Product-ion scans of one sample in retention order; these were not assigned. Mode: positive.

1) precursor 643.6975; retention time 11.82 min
mz,intensity
133.0908,46
409.2722,41
431.2872,48
438.2908,51
461.3063,42
467.3099,69
489.3247,57
496.3317,48
525.3496,48
554.3749,51
640.4138,94
640.9190,100
641.4298,91
641.9324,56

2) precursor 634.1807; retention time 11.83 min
mz,intensity
117.0956,6
158.9687,7
226.9555,12
409.2727,3
431.2852,3
438.2934,4
467.3125,5
490.3150,3
496.3349,4
525.3533,4
548.3572,3
554.3772,3
631.4088,7
634.1794,100

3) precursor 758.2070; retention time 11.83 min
mz,intensity
117.0953,39
175.1371,44
431.2863,37
438.2923,47
460.3037,37
467.3117,42
489.3247,47
518.3464,40
740.1790,40
740.5147,40
754.8565,71
755.1889,100
755.5237,85
755.8522,42

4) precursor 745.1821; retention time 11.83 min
mz,intensity
409.2709,7
438.2928,9
447.2935,6
467.3112,8
496.3360,8
505.3389,7
679.4636,7
725.5024,58
725.8362,65
726.1702,37
726.5051,16
737.5051,7
741.5145,11
745.1844,100

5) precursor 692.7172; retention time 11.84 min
mz,intensity
99.0853,5
117.0948,5
175.1366,5
409.2604,5
438.2912,5
453.2961,5
482.3148,5
526.3439,5
621.4158,5
679.4583,6
689.2191,10
689.4622,12
689.7169,9
692.7167,100

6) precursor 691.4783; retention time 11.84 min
mz,intensity
117.0963,31
175.1382,30
409.2698,24
439.2791,40
447.2993,28
468.3026,25
496.3309,32
497.3214,32
526.3424,25
688.9611,52
689.2147,74
689.4617,100
689.7167,35
691.4747,40

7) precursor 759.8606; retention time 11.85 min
mz,intensity
117.0951,4
175.1373,4
409.2728,5
431.2829,4
438.2955,4
460.3059,5
467.3127,4
489.3250,5
496.3365,4
518.3472,4
525.3539,4
679.4636,4
740.5119,4
759.8607,100

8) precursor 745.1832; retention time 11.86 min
mz,intensity
380.2494,6
409.2733,9
438.2924,8
447.2979,8
467.3143,7
496.3363,6
679.4620,5
725.5032,33
725.8384,31
726.1719,19
726.5056,8
737.5082,5
741.5169,5
745.1852,100

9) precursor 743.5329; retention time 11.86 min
mz,intensity
438.2936,8
447.2981,8
467.3140,8
496.3364,7
525.3538,7
725.5034,24
725.8378,24
726.1703,13
737.5059,7
740.1799,53
740.5137,100
740.8495,61
741.1838,31
741.5125,11

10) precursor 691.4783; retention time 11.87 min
mz,intensity
99.0860,35
117.0938,36
175.1384,34
439.2875,36
447.2961,34
496.3328,44
525.3615,43
526.3540,42
533.3548,31
621.4218,34
670.9578,34
688.9659,66
689.2160,80
689.4623,100

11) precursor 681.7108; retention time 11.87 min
mz,intensity
388.2488,5
417.2690,4
424.2754,5
439.2830,4
446.2896,5
453.2976,4
482.3174,4
482.8164,4
678.2047,13
678.4573,16
678.7095,8
678.9591,5
679.4725,4
681.7113,100

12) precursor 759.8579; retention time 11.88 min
mz,intensity
117.0954,4
402.2611,3
409.2694,4
431.2843,5
438.2922,4
447.2958,3
460.3031,5
467.3126,4
489.3249,5
496.3320,4
518.3463,4
525.3542,4
737.5024,3
759.8582,100

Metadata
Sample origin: Mus musculus
MS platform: impact
This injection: method: LC-MS C18 positive ESI, maXis Impact; latitude and longitude as deposited: 32.84 N, 117.26 W; material: feces; extract: 50% methanol; health: Chagas disease (infected); time: day 17 post-infection; infection phase: post; treatment: Trypanosoma cruzi infection (CL+Luc)
Keywords: Chagas, fecal, Trypanosoma cruzi
